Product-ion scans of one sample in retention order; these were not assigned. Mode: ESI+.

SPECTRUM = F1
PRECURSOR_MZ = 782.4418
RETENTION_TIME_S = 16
#Product m/z  Relative intensity
196.8661  28
198.8617  28
254.8236  68
256.8203  100
258.8169  38
314.7787  34
372.7384  41
374.7353  37
430.6958  50
432.6943  59
434.6898  26
488.6538  24
490.6520  37
548.6102  24

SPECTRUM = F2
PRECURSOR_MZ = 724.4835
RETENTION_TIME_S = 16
#Product m/z  Relative intensity
80.9493  15
138.9063  15
196.8642  24
198.8607  23
254.8238  63
256.8204  100
258.8173  46
314.7776  18
316.7771  13
372.7378  25
374.7352  30
430.6952  15
432.6920  22
490.6516  15

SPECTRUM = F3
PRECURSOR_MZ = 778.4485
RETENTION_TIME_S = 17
#Product m/z  Relative intensity
196.8637  31
198.8618  26
254.8234  100
256.8202  82
312.7818  36
314.7785  38
370.7398  36
372.7385  59
428.6999  37
430.6963  70
432.6924  44
488.6563  32
490.6501  29
548.6097  26

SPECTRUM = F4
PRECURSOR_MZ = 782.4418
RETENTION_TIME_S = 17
#Product m/z  Relative intensity
196.8642  24
198.8615  25
254.8228  62
256.8208  100
258.8171  36
314.7790  36
316.7772  24
372.7376  46
374.7348  34
430.6969  52
432.6918  49
488.6530  25
490.6509  28
548.6100  27

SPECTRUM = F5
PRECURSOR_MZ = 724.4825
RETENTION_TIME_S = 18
#Product m/z  Relative intensity
80.9468  11
138.9078  12
196.8639  26
198.8620  36
254.8225  63
256.8202  100
258.8172  52
260.8145  13
312.7821  12
314.7788  17
372.7381  28
374.7351  25
430.6990  17
432.6939  19

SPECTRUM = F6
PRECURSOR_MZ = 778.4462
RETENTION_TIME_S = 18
#Product m/z  Relative intensity
196.8644  41
198.8608  26
254.8229  100
256.8208  91
258.8176  27
312.7812  32
314.7781  41
370.7403  34
372.7372  40
428.6986  36
430.6956  71
432.6925  40
488.6554  40
490.6510  25

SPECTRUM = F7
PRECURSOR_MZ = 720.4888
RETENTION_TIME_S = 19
#Product m/z  Relative intensity
80.9468  26
138.9037  18
196.8654  49
198.8617  25
254.8233  100
256.8197  90
258.8190  25
312.7836  15
314.7789  17
365.1022  15
370.7398  22
372.7334  25
430.6975  24
488.6565  22

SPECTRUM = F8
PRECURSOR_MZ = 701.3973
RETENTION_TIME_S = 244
#Product m/z  Relative intensity
644.0095  12
701.3917  100

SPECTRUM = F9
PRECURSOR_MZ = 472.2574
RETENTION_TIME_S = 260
#Product m/z  Relative intensity
469.2483  9
469.7480  11
472.2596  100

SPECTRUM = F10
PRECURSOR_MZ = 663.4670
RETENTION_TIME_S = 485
#Product m/z  Relative intensity
622.0291  16
663.4680  100

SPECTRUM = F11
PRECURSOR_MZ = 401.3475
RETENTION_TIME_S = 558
#Product m/z  Relative intensity
125.0008  11
184.0740  100
185.0763  5
250.2506  8
264.2693  53
265.2734  10
278.2854  3
354.3750  3

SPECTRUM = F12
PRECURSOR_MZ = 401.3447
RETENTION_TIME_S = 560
#Product m/z  Relative intensity
86.0964  5
124.9994  7
184.0742  100
185.0761  5
250.2542  7
264.2680  74
265.2697  19
354.3714  4
399.3069  5

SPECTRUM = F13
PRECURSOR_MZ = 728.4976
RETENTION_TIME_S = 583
#Product m/z  Relative intensity
184.0723  4
728.4976  100

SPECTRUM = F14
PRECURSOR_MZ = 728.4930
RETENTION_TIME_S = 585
#Product m/z  Relative intensity
337.1087  9
389.2437  4
728.4968  100

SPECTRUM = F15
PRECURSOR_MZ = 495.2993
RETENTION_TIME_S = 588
#Product m/z  Relative intensity
184.0742  5
495.3004  100

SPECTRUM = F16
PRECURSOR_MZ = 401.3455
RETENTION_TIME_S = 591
#Product m/z  Relative intensity
86.0962  4
125.0005  13
184.0742  100
185.0735  3
203.0495  2
250.2526  5
264.2703  58
265.2738  13
278.2849  4
354.3723  3
399.3062  3

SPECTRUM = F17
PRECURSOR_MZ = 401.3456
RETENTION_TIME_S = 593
#Product m/z  Relative intensity
124.9989  12
184.0734  100
185.0756  6
236.2389  3
250.2538  7
251.2552  2
264.2699  67
265.2710  8
278.2787  3
354.3698  3
399.3101  4

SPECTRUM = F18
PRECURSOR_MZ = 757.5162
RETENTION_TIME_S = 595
#Product m/z  Relative intensity
175.1336  4
184.0739  45
233.1766  3
389.2467  4
757.5174  100

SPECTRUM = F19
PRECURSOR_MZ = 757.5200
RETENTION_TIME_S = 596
#Product m/z  Relative intensity
117.0928  3
175.1334  4
184.0738  31
185.0742  3
563.3832  3
757.5176  100

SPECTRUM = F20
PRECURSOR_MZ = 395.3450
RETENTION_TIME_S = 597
#Product m/z  Relative intensity
86.0971  11
125.0005  10
184.0742  100
184.8899  5
185.0727  10
264.2687  20
265.2715  13

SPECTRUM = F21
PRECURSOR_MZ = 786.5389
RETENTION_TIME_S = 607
#Product m/z  Relative intensity
184.0735  100
185.0777  3
786.5388  17

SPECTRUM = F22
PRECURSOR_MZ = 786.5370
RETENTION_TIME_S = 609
#Product m/z  Relative intensity
184.0735  100
185.0748  4
786.5343  17

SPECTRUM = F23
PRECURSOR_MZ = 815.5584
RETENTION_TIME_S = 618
#Product m/z  Relative intensity
125.0033  4
146.9839  3
175.1293  3
184.0730  87
185.0722  5
337.1062  9
628.6100  3
629.5580  3
737.4958  3
752.5952  5
753.5975  3
812.6765  3
813.6231  3
815.5599  100

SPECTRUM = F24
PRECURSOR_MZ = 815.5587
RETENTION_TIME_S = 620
#Product m/z  Relative intensity
117.0916  3
146.9814  3
184.0726  57
185.0781  4
186.1228  2
337.1030  3
447.2937  2
505.3420  2
563.3757  3
633.5649  2
679.4628  2
753.5907  2
812.6321  2
815.5579  100

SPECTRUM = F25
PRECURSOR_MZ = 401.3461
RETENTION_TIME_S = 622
#Product m/z  Relative intensity
86.0976  5
96.0800  3
125.0012  6
184.0725  100
185.0756  8
250.2523  9
264.2690  62
265.2712  14
354.3877  3
399.3088  3

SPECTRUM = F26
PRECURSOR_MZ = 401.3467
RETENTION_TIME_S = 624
#Product m/z  Relative intensity
86.0991  5
124.9972  9
184.0731  100
185.0769  7
236.2406  5
250.2515  3
264.2675  66
265.2729  11
399.3052  8

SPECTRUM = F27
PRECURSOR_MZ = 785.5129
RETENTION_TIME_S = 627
#Product m/z  Relative intensity
184.0733  100
185.0766  5
284.8146  2
785.5134  26

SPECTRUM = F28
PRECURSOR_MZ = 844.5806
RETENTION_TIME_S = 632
#Product m/z  Relative intensity
123.0556  2
157.1083  2
175.1314  2
184.0766  3
186.1211  2
389.2495  2
447.2903  2
563.3814  2
657.5728  2
659.5869  2
679.4586  2
737.4966  2
795.5402  2
844.5831  100

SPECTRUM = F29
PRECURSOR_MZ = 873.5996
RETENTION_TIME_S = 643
#Product m/z  Relative intensity
157.1202  4
175.1359  3
389.2623  3
505.3339  4
621.4098  3
679.4536  3
873.6037  100

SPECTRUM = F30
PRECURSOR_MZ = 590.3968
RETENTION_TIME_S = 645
#Product m/z  Relative intensity
587.5447  9
588.5529  9
590.4006  100

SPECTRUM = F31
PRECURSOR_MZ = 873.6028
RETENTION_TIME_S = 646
#Product m/z  Relative intensity
117.0889  3
157.1025  3
186.1252  3
331.2107  2
389.2544  2
447.2984  2
505.3387  6
563.3821  3
621.4208  3
737.4995  2
795.5455  2
871.7460  2
873.6028  100

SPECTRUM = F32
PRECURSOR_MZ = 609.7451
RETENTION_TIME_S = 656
#Product m/z  Relative intensity
282.3154  3
313.2071  4
438.7857  3
609.7465  100

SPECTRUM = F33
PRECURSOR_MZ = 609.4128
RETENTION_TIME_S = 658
#Product m/z  Relative intensity
203.0539  5
282.2761  3
496.3258  3
563.3750  3
609.4117  100

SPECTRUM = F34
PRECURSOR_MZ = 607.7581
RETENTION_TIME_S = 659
#Product m/z  Relative intensity
282.3148  49
331.2081  46
447.2904  51
605.4327  100

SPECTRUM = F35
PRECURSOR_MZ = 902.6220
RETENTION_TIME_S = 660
#Product m/z  Relative intensity
284.0008  2
447.2912  3
563.3790  2
621.4334  4
679.4533  2
737.4918  3
745.6347  2
746.6386  3
795.5476  3
899.7149  4
900.7227  2
902.6245  100

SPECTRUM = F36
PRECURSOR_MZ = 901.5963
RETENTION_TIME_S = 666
#Product m/z  Relative intensity
258.1614  4
417.2532  4
475.2829  4
533.3254  3
591.3858  4
649.4200  4
707.4559  4
745.6329  6
899.6309  3
899.7532  5
901.5958  100

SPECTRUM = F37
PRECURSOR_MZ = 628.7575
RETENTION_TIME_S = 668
#Product m/z  Relative intensity
621.4141  5
628.7566  100

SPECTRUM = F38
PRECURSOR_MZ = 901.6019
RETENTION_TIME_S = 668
#Product m/z  Relative intensity
417.2469  4
533.3292  4
649.4089  5
707.4501  6
745.6292  7
765.5089  3
899.1202  4
899.7546  4
901.5974  100

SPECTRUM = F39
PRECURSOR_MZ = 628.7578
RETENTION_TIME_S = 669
#Product m/z  Relative intensity
117.0923  3
186.1231  3
389.2519  3
628.7593  100

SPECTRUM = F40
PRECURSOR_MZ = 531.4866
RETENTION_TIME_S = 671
#Product m/z  Relative intensity
531.3766  5
531.4845  100

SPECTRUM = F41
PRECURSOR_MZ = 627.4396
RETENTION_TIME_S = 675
#Product m/z  Relative intensity
389.2518  32
409.2745  31
621.4330  39
624.0324  100
624.3831  49

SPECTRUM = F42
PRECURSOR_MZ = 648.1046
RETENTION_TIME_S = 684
#Product m/z  Relative intensity
337.1014  5
563.3738  3
621.4179  3
648.1057  100

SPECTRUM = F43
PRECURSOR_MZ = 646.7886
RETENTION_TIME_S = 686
#Product m/z  Relative intensity
409.2690  83
447.2919  100
563.3823  72
621.4186  76

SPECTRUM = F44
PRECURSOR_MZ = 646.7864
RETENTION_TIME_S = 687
#Product m/z  Relative intensity
389.2410  86
447.2953  63
467.8080  85
505.3380  91
525.8492  100
632.7422  59

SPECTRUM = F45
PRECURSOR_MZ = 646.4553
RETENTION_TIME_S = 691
#Product m/z  Relative intensity
409.2591  60
467.2940  100
496.3197  61
621.4218  59
632.0913  88
632.7599  91

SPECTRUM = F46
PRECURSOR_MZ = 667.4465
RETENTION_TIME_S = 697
#Product m/z  Relative intensity
452.2835  4
667.4493  100

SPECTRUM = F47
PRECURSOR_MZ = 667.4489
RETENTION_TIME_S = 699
#Product m/z  Relative intensity
666.7687  55
667.1057  52
667.4478  100
667.7836  80

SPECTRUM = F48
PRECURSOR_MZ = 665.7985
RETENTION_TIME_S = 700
#Product m/z  Relative intensity
117.0882  51
158.9683  53
409.2699  82
447.2796  51
452.2892  100
651.4462  61
651.7659  84
662.8439  54

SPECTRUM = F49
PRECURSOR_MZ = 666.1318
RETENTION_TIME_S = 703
#Product m/z  Relative intensity
87.0427  56
117.0879  70
389.2502  88
417.2472  55
467.3144  100
481.3009  55
563.3879  59
621.4203  83

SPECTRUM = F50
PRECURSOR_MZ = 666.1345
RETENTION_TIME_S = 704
#Product m/z  Relative intensity
186.1248  89
409.2649  75
438.2922  100
467.3155  73
505.3339  97

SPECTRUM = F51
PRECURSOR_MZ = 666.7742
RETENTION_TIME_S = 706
#Product m/z  Relative intensity
389.2597  13
409.7758  16
438.2835  15
447.2964  19
467.3058  20
467.8119  26
505.3326  17
666.7663  100

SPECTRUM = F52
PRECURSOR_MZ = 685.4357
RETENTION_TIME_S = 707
#Product m/z  Relative intensity
683.4412  2
685.4366  100

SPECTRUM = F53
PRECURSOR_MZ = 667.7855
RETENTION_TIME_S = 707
#Product m/z  Relative intensity
389.2496  3
409.2612  4
467.3176  4
496.2743  3
496.3364  4
533.3388  3
563.3611  3
608.3903  2
621.4153  3
667.7869  100

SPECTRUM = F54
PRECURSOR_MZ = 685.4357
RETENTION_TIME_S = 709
#Product m/z  Relative intensity
685.4360  100

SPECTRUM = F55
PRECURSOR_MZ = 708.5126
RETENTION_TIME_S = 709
#Product m/z  Relative intensity
439.1994  8
495.2649  63
496.2641  23
551.3290  88
552.3348  25
553.3286  6
607.3901  99
608.3939  44
609.3974  7
663.3787  5
663.4540  100
664.4582  42
665.4628  12
708.5103  4

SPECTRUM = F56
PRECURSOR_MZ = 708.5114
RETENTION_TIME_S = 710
#Product m/z  Relative intensity
439.2048  14
495.2660  76
496.2680  24
497.2816  6
551.3306  92
552.3294  36
553.3334  8
607.3925  100
608.3946  42
609.3951  9
663.4561  76
664.4617  33
665.4587  11
708.5175  4

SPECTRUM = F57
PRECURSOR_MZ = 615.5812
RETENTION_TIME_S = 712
#Product m/z  Relative intensity
615.4691  5
615.5814  100

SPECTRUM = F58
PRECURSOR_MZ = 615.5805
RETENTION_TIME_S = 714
#Product m/z  Relative intensity
615.5809  100

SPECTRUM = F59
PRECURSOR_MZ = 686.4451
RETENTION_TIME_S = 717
#Product m/z  Relative intensity
423.2643  5
438.2912  3
649.4213  4
655.7818  3
670.7789  4
686.4466  100

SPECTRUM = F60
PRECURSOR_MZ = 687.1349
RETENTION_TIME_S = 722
#Product m/z  Relative intensity
331.2029  3
380.2412  3
670.7970  3
679.4570  4
685.4367  36
687.1326  100

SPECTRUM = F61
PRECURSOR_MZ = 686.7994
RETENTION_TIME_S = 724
#Product m/z  Relative intensity
380.2486  4
409.2633  3
438.2908  5
467.8105  3
621.4293  3
682.2454  3
686.8014  100

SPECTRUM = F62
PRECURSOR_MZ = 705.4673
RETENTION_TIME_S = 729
#Product m/z  Relative intensity
533.3275  8
687.4694  7
690.1316  8
690.4561  9
690.8011  6
705.4637  100

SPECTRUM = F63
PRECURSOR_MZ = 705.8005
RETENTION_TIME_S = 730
#Product m/z  Relative intensity
423.2624  7
475.2863  5
690.1264  6
690.4689  5
705.8001  100

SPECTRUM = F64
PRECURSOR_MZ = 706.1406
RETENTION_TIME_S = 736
#Product m/z  Relative intensity
705.4661  24
705.7986  28
706.0129  4
706.1469  65
706.4834  100

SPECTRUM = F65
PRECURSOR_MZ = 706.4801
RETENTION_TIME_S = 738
#Product m/z  Relative intensity
438.2875  9
554.8698  4
663.4548  5
706.4819  100

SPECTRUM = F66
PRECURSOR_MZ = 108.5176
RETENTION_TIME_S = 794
#Product m/z  Relative intensity
57.9375  88
88.0053  30
90.9478  49
92.9495  27
97.0106  100
99.9485  32
101.9477  42
102.9577  27
106.0138  37

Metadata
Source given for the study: food metagenome
Acquired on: maXis
Preparation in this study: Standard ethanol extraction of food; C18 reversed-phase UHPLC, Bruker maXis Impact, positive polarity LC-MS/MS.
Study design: Untargeted metabolomics of a plate of diverse complex foods from the Global FoodOmics project, extracted with ethanol. The runs cover many different foods with no controlled comparison, plus solvent blanks and a standard mix.
Method: C18 RP-UHPLC, maXis Impact, positive LC-MS/MS
Extract: ethanol
Data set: GFOP - Food - Plate13 complex
